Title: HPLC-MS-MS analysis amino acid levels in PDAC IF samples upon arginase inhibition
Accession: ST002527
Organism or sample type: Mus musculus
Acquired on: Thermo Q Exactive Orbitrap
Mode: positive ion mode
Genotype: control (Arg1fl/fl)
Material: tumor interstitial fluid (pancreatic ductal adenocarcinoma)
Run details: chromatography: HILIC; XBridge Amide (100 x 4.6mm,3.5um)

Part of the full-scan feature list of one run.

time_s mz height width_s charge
375 198.025 3.3e4 12 -
375 136.039 3.1e4 9 -
376 331.151 7.6e5 7 1
376 155.154 3.8e5 9 1
376 358.258 2.4e5 9 1
376 300.277 2.0e5 7 2
376 154.050 1.8e5 12 -
376 140.871 1.7e5 16 -
376 113.034 9.5e4 13 -
376 177.066 8.0e4 13 -
376 353.133 6.7e4 9 -
376 300.228 6.1e4 10 -
376 98.975 5.7e4 20 -
376 214.159 5.0e4 10 -
376 481.194 3.7e4 7 -
376 124.897 3.3e4 14 -
376 332.182 3.1e4 6 -
376 348.157 3.0e4 7 -
378 122.081 6.1e5 57 -
378 287.125 2.1e5 9 -
378 369.107 1.4e5 9 -
378 336.216 8.5e4 9 -
378 479.247 6.6e4 9 2
378 111.039 4.9e4 13 -
378 241.960 4.4e4 13 -
378 126.895 3.8e4 12 -
378 486.815 3.7e4 9 -
378 156.984 3.6e4 47 -
378 130.065 3.1e4 22 -
378 255.934 2.7e4 12 -
379 490.271 2.6e5 10 2
379 468.257 2.0e5 10 2
379 389.204 1.1e5 6 -
379 147.076 1.0e5 14 -
379 487.235 9.7e4 11 2
379 482.285 8.1e4 10 -
379 481.160 6.8e4 9 -
379 300.217 6.7e4 9 -
379 243.958 5.6e4 13 -
379 241.093 4.9e4 12 -
